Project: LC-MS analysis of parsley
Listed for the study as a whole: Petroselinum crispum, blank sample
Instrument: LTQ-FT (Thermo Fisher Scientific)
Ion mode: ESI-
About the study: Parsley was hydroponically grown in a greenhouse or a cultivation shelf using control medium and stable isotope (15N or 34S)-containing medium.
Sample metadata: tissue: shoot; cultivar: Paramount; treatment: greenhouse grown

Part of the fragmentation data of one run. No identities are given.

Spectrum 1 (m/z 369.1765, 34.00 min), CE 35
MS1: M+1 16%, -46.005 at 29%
325.0530 999 | 249.2820 842 | 323.3361 510 | 206.2168 382 | 351.1193 311 | 354.3376 237 | 267.3355 224 | 342.0316 175 | 285.3587 150 | 341.1485 143

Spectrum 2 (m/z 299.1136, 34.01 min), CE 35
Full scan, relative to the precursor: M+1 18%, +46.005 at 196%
284.0744 999 | 118.9492 156 | 179.0129 153 | 143.0042 127 | 160.9553 107 | 281.1662 85 | 112.9648 60 | 100.9076 58 | 88.9025 30

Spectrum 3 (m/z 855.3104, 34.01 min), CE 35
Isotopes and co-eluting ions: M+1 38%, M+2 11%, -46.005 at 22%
423.2829 999 | 811.4596 200 | 837.3897 111 | 332.8591 110 | 734.4546 109 | 346.1621 98 | 538.9474 78 | 581.0527 78 | 551.2246 77 | 505.2968 75 | 637.9239 72 | 693.6544 72 | 455.2305 64 | 757.2933 64 | 591.6818 62 | 375.0200 56 | 431.3201 54 | 473.0566 51 | 521.4357 50 | 605.2543 46 | 449.4337 45 | 549.0635 40 | 673.2589 38 | 719.2791 37 | 530.7941 35 | 679.6196 34 | 572.5366 34 | 726.3727 32 | 506.2253 30

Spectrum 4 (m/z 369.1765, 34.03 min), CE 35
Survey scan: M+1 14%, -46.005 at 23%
323.0947 999 | 351.0823 972 | 227.9747 737 | 325.3138 665 | 281.2039 583 | 298.2457 559 | 306.9391 558 | 311.3080 452 | 291.1369 337 | 235.2792 320 | 240.0057 297 | 265.0707 267

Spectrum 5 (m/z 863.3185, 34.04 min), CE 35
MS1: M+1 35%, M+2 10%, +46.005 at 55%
820.0959 999 | 729.6450 464 | 842.2508 461 | 854.8073 458 | 847.5677 453 | 507.2280 308 | 518.1939 303 | 776.4291 297 | 430.2282 272 | 648.4276 234 | 702.0953 213 | 484.2656 201 | 642.1631 193 | 499.3659 193 | 774.7965 174 | 846.3871 163 | 845.7083 152 | 504.1882 143 | 628.4385 140 | 595.3422 132 | 540.0228 121 | 387.1526 112 | 744.8409 102 | 802.2110 92 | 804.5797 82

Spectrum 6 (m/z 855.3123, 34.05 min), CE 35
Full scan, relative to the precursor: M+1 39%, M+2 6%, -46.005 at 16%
423.1979 999 | 539.0542 216 | 837.2921 178 | 569.1724 145 | 737.5677 94 | 538.2582 90 | 834.1113 84 | 476.1744 79 | 531.1369 79 | 793.1393 76 | 431.2179 72 | 607.4673 66 | 665.4695 59 | 483.3121 57 | 653.5848 44 | 553.1206 42 | 510.1500 38 | 548.0770 37 | 484.2332 30

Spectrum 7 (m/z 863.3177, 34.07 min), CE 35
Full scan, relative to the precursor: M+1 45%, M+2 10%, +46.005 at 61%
846.0616 999 | 745.5421 939 | 820.3581 906 | 500.3613 876 | 603.2514 783 | 374.1461 739 | 522.2886 638 | 776.2083 611 | 810.1499 570 | 272.1069 480 | 802.1288 479 | 823.9089 441 | 337.1644 392 | 424.3914 391 | 631.2263 359 | 529.1713 332 | 430.9385 332 | 484.3074 288 | 540.1910 283 | 549.3290 244 | 432.3528 222 | 592.2756 201

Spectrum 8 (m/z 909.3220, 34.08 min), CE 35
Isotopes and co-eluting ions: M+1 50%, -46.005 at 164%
850.0612 999 | 778.3115 710 | 448.1900 477 | 486.1943 446 | 730.3303 271 | 477.8607 271 | 847.4992 269 | 820.1212 267 | 561.4655 255 | 476.9822 224 | 504.2656 189

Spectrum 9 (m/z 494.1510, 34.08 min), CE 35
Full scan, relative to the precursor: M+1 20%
431.2508 999 | 448.0919 357 | 476.3399 238 | 475.4656 208 | 373.2365 192 | 450.3041 112 | 400.7597 110 | 313.7754 81 | 463.4027 81 | 374.6680 66 | 293.0545 59 | 364.1811 53 | 250.1732 49 | 440.0056 47 | 331.6920 44 | 361.2800 44 | 464.3358 38 | 436.2619 37 | 418.4629 36 | 161.0410 36 | 386.3344 33

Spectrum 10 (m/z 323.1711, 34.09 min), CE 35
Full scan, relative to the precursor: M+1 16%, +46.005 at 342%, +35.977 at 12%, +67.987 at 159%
160.9671 999 | 113.0252 198 | 118.9889 189 | 142.9254 181 | 178.9076 141 | 100.9418 112 | 124.9968 39 | 159.0876 36 | 99.0000 33 | 130.9126 31

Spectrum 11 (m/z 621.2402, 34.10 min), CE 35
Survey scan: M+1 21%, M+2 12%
431.2136 999 | 577.1190 633 | 573.2171 282 | 433.2320 269 | 603.3169 232 | 189.1678 223 | 575.1476 221 | 327.2262 212 | 534.2512 138 | 377.3362 129 | 559.1619 100 | 459.0943 96 | 477.2245 79 | 587.3956 71 | 490.2162 66 | 432.3440 61 | 488.8360 45 | 533.3121 44 | 313.1766 43 | 543.2670 42 | 540.9162 37 | 209.1386 35 | 389.1691 30

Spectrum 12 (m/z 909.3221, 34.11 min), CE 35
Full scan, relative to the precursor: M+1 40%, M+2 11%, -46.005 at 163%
778.0388 999 | 891.4915 794 | 484.2878 460 | 479.3798 310 | 536.9440 256 | 738.2762 252 | 892.3423 226 | 476.6604 226 | 760.4094 196 | 730.4293 181 | 478.3006 173 | 570.0604 153

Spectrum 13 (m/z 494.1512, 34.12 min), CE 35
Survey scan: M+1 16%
431.2776 999 | 476.4192 385 | 448.2597 243 | 477.8626 77 | 475.4061 75 | 355.4075 74 | 404.0422 55 | 292.9870 55 | 466.0109 51 | 484.8957 50 | 251.1742 49 | 361.0029 47 | 387.9505 45 | 325.9899 42 | 373.4166 33 | 407.1909 32 | 285.1563 31 | 450.4199 31

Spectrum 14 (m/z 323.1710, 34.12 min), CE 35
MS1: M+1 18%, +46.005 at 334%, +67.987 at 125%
161.1096 999 | 142.9548 217 | 100.9887 216 | 113.0047 204 | 118.9878 157 | 159.0181 131 | 178.9121 124 | 130.9634 95 | 305.1183 52 | 125.0140 37

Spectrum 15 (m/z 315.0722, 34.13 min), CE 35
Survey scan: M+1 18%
152.9299 999 | 109.0051 43 | 135.0699 33 | 168.0637 32

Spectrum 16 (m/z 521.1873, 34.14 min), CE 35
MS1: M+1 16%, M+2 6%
403.1968 999 | 485.0660 856 | 475.2195 805 | 503.2051 768 | 461.2243 600 | 174.9626 208 | 477.1012 187 | 173.0406 181 | 156.9702 153 | 431.2759 148 | 193.1258 142 | 463.2961 109 | 405.1588 101 | 459.1360 88 | 190.9815 78 | 411.3226 75 | 353.1560 72 | 341.2902 71 | 483.1922 69 | 337.1494 68 | 441.6661 64 | 449.3786 58 | 235.2667 58 | 359.1470 49 | 385.3841 49 | 457.2295 47 | 433.0362 46 | 214.8696 46 | 285.1962 44 | 389.3165 44 | 194.2221 41 | 306.3207 40 | 423.4212 38 | 303.1293 38 | 316.9712 35 | 253.3048 30

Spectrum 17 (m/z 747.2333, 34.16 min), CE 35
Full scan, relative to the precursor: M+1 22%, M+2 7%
314.2460 999 | 703.2275 676 | 670.7264 511 | 315.3745 507 | 657.2849 481 | 288.2801 447 | 313.2035 441 | 673.5734 430 | 497.4033 430 | 431.1650 392 | 455.6697 388 | 437.3832 386 | 701.1279 377 | 486.2744 371 | 587.0854 346 | 485.2298 312 | 609.1950 292 | 619.1160 292 | 597.8225 273 | 285.3516 260 | 669.3926 242 | 547.4922 199 | 559.1349 197 | 493.3584 190 | 537.9968 174 | 593.2389 168 | 725.2551 167 | 622.1107 163 | 591.5685 157 | 244.1494 148 | 729.5591 148 | 566.1838 139 | 543.3500 137 | 632.4047 132 | 712.9979 131 | 432.1605 130

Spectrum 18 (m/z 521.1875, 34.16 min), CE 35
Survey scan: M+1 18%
503.2629 999 | 461.2372 607 | 475.2672 528 | 403.2903 518 | 174.9559 361 | 485.0613 343 | 405.3162 169 | 156.8199 127 | 193.0933 124 | 476.4949 121 | 235.1707 96 | 173.0654 79 | 411.2049 77 | 457.3985 77 | 413.2788 74 | 345.1798 69 | 441.3227 65 | 359.0416 64 | 389.1376 56 | 477.2421 51 | 431.1561 46 | 388.0806 43 | 215.0741 41 | 455.9224 40 | 337.3519 40 | 459.4675 39 | 478.4740 37 | 355.3413 35 | 479.3490 35 | 391.8826 33

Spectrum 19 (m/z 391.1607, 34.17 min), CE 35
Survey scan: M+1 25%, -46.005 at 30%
345.2496 999 | 210.9624 648 | 303.3141 340 | 331.1260 231 | 373.3222 222 | 271.2295 192 | 229.0285 164 | 361.3215 111 | 329.1988 100 | 333.3553 92 | 232.9627 84 | 184.8571 78 | 347.3294 76 | 279.2385 75 | 151.0619 66 | 359.1618 38 | 343.0893 38 | 161.0485 37 | 280.2776 32 | 253.2648 32 | 306.9302 30

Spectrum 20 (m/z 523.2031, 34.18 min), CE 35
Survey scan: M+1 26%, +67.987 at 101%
505.2257 999 | 361.1091 776 | 463.3098 527 | 477.1879 504 | 347.1906 169 | 331.2726 150 | 405.2961 140 | 485.1646 138 | 174.9843 100 | 491.3281 95 | 391.1533 90 | 487.0467 90 | 479.1708 81 | 172.8461 61 | 193.0785 49 | 158.9467 45 | 461.1149 44 | 157.0478 43 | 435.3179 41 | 514.4150 39 | 161.0426 39 | 425.3154 36 | 214.9394 34 | 201.0787 34 | 465.1740 32 | 387.3580 31 | 431.2881 31

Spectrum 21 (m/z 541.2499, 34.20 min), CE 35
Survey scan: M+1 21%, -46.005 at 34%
495.3553 999 | 379.2252 142 | 497.1929 132 | 523.2842 101 | 493.4487 62 | 365.1987 48 | 481.1563 48

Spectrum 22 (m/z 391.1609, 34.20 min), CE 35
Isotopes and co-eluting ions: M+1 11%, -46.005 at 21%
373.2621 999 | 331.2217 896 | 303.1227 825 | 345.3083 637 | 211.0368 429 | 141.0752 353 | 178.9473 285 | 343.2925 240 | 204.8534 212 | 376.2522 207 | 185.2227 195 | 245.0562 194 | 228.2108 178 | 315.2300 144 | 347.0912 125 | 262.3102 124 | 174.8841 122 | 313.2705 105 | 332.0395 99 | 150.9095 71 | 215.2694 66 | 307.1400 66 | 270.8582 66 | 232.1466 66 | 355.4326 66 | 202.8675 66 | 341.0386 48 | 361.2649 42

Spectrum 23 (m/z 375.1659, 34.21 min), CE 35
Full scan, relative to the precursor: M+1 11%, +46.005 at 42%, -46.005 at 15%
357.1562 999 | 331.2381 610 | 259.0273 231 | 329.2298 217 | 195.1828 191 | 213.0568 162 | 168.0332 135 | 327.3058 131 | 227.2052 101 | 315.1009 86 | 294.0741 82 | 343.0303 81 | 183.1027 80 | 282.2369 48 | 289.1575 36

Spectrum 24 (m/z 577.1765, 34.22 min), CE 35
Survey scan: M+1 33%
559.2091 999 | 401.2653 353 | 383.2151 229 | 517.2205 182 | 269.1580 157 | 515.1944 93 | 558.1649 55 | 445.1624 45 | 541.4078 40 | 272.1791 39 | 431.2153 38 | 533.1573 35

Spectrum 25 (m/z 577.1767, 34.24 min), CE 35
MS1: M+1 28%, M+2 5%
559.1326 999 | 401.2358 389 | 517.2918 253 | 383.1354 215 | 269.0814 160 | 515.1797 138 | 541.2957 100 | 533.3237 57 | 530.9980 57 | 445.0357 41 | 459.0839 34

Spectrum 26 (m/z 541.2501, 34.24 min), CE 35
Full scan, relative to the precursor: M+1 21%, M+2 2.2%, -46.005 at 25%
495.2339 999 | 497.2592 140 | 523.3371 113 | 379.2000 112 | 319.2557 55

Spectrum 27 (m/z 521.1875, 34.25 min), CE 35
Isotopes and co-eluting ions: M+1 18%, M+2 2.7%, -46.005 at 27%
361.1939 999 | 505.1879 868 | 477.1688 531 | 463.2847 477 | 493.2053 246 | 347.1478 228 | 175.1197 224 | 343.0540 177 | 500.7503 147 | 337.1185 114 | 405.3151 104 | 487.1816 94 | 325.0779 86 | 331.1474 85 | 417.2760 76 | 443.2028 72 | 461.1816 71 | 479.2443 65 | 433.3027 57 | 491.2407 55 | 485.0456 48 | 478.2316 45 | 341.4084 42 | 173.0726 39 | 418.8704 38 | 465.4951 38 | 161.1328 32

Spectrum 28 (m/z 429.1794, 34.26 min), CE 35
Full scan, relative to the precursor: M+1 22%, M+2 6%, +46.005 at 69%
411.3733 999 | 267.0074 364 | 225.1063 295 | 193.1012 244 | 385.3468 235 | 257.1071 222 | 369.1918 188 | 399.4211 152 | 191.0996 131 | 383.0230 128 | 127.9372 118 | 355.1165 96 | 341.1458 72 | 197.1892 71 | 266.2599 71 | 258.9796 55 | 315.3912 48 | 280.9695 47 | 306.9083 42

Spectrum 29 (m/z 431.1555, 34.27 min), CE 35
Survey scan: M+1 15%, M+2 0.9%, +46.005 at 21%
299.1116 999 | 148.9750 480 | 191.0562 265 | 130.9437 264 | 413.2408 138 | 412.3516 120 | 160.8265 89 | 179.1693 82 | 251.0246 68 | 142.9507 67 | 220.8598 57 | 293.0480 42 | 124.9226 30

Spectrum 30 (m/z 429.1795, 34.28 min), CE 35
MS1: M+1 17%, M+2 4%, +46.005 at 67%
411.2017 999 | 225.2403 433 | 266.9963 398 | 383.2755 306 | 385.0025 247 | 265.9328 209 | 420.6505 154 | 203.0416 131 | 260.2206 127 | 341.0155 119 | 353.1355 98 | 399.3537 88 | 294.9702 76 | 323.0645 68 | 371.0205 65 | 185.0531 64 | 129.0346 62 | 367.2029 57 | 398.2387 52 | 413.4986 47 | 239.2032 31 | 265.2218 31

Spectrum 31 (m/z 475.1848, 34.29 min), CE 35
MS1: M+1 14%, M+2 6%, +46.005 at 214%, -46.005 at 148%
455.0792 999 | 343.2049 462 | 457.2514 371 | 415.2594 251 | 431.2556 167 | 301.1525 152 | 366.9950 137 | 433.1563 136 | 250.9599 106 | 369.1056 88 | 439.4635 82 | 142.9152 80 | 226.0527 76 | 430.2864 73 | 225.1017 70 | 273.0739 65 | 285.3411 63 | 307.0135 63 | 429.3762 62 | 202.9163 53 | 295.2366 53 | 167.8824 51 | 437.1451 45 | 337.2488 45 | 447.0440 45 | 372.3533 41 | 299.3640 41 | 175.0143 39 | 359.3444 39 | 178.9770 39 | 388.9383 39 | 313.1744 37 | 303.2847 37 | 345.2187 35 | 282.8598 35 | 456.1615 33

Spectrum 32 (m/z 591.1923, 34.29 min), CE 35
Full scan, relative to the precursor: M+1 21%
547.2068 999 | 573.1904 957 | 411.2057 890 | 531.2371 755 | 545.1293 733 | 179.0624 668 | 315.1187 195 | 503.2398 185 | 475.2849 162 | 221.0924 151 | 555.1804 142 | 490.2803 116 | 445.1393 112 | 529.3049 103 | 493.6001 100 | 234.9433 96 | 429.1962 93 | 582.3041 90 | 383.1837 90 | 349.1935 87 | 415.3698 85 | 469.3488 82 | 193.0834 77 | 507.5084 73 | 505.2748 73 | 497.0372 68 | 437.0653 64 | 506.8104 62 | 401.0969 62 | 393.3248 61 | 397.4243 60 | 207.7812 56 | 527.2458 55 | 367.0558 53 | 174.8746 52 | 473.4424 51

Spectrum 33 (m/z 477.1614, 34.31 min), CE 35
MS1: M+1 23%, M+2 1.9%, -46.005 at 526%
345.2785 999 | 431.3020 860 | 459.2653 724 | 315.2319 657 | 331.3138 430 | 359.3327 361 | 293.1589 322 | 356.9348 311 | 387.2986 274 | 314.3173 266 | 329.2869 195 | 413.2411 187 | 192.9230 187 | 232.9584 186 | 405.2879 175 | 279.2737 126 | 355.2064 121 | 285.1840 120 | 460.5258 116 | 369.4117 116 | 241.2831 104 | 415.1198 101 | 416.4801 101 | 257.0590 95 | 295.9438 91 | 178.9086 82 | 149.1667 76 | 191.2410 72 | 389.2578 71 | 327.2422 66 | 311.2729 66 | 184.2083 66 | 243.0831 65 | 375.9688 61 | 220.2440 57 | 432.3281 56

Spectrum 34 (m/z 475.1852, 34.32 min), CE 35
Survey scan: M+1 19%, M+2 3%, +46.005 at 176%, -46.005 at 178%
343.1214 999 | 457.1034 705 | 429.2398 626 | 415.2676 587 | 433.3095 539 | 455.2213 524 | 375.1805 233 | 257.0345 188 | 327.1072 173 | 280.3126 164 | 299.3397 161 | 301.2852 159 | 329.3205 156 | 287.1667 150 | 386.2110 133 | 148.9282 129 | 369.1216 112 | 233.2642 112 | 293.0647 104 | 388.1567 93 | 272.2070 91 | 457.9535 90 | 340.0574 89 | 444.7611 87 | 431.3056 83 | 401.2631 82 | 339.1414 80 | 192.9329 71 | 437.1828 67 | 294.9450 67 | 254.1447 63 | 383.0074 54 | 446.2727 50 | 180.9768 46 | 167.9632 45 | 391.4004 40

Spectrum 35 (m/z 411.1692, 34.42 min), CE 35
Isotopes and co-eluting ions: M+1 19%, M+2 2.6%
395.2066 999 | 393.1857 264 | 171.0322 118 | 183.0062 85 | 173.0515 81 | 145.0912 77 | 143.0398 71 | 154.9653 59 | 125.0006 51 | 351.3257 50 | 126.9928 41 | 200.9626 39 | 219.1350 35 | 159.0023 32

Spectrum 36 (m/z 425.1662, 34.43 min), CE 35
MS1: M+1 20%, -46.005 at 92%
293.2634 999 | 406.6935 447 | 407.3678 400 | 263.1980 356 | 381.4520 328 | 378.9096 220 | 262.1234 207 | 240.8947 195 | 245.2295 188 | 121.0586 184 | 364.3836 165 | 143.1757 161 | 305.3520 125 | 176.9508 112 | 393.0919 108 | 285.1500 101 | 158.0848 94 | 233.1924 81 | 335.3965 81 | 274.2040 76 | 402.8809 76 | 179.0744 76 | 207.8758 75 | 307.0510 71 | 327.3275 69 | 288.0797 65 | 161.9785 49 | 163.1172 49 | 325.3357 49 | 261.2633 45 | 173.2124 41

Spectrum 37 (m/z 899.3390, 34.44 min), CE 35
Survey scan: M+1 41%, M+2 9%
405.1302 999 | 448.8808 442 | 363.1265 77 | 345.3727 67 | 586.9971 61 | 767.2590 45 | 525.4479 38 | 479.2262 36 | 813.3790 36

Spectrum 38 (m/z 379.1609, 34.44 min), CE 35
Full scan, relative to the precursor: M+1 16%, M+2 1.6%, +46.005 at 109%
247.1017 999 | 160.9879 318 | 361.3109 55 | 217.1238 44 | 199.1144 34 | 143.0818 30

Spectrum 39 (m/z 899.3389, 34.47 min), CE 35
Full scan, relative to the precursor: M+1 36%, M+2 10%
405.2004 999 | 449.0168 466 | 345.0151 104 | 363.1308 57

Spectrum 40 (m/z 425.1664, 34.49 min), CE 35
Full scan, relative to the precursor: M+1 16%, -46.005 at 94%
379.1726 999 | 293.3203 459 | 407.2397 399 | 345.2781 368 | 393.2548 354 | 275.1630 335 | 406.2375 312 | 365.2177 312 | 323.1152 278 | 175.9976 253 | 283.3374 227 | 242.9093 222 | 192.1277 156 | 233.0192 149 | 337.9385 147 | 266.1074 139 | 292.1227 124 | 389.1902 116 | 380.6678 83 | 397.1228 83
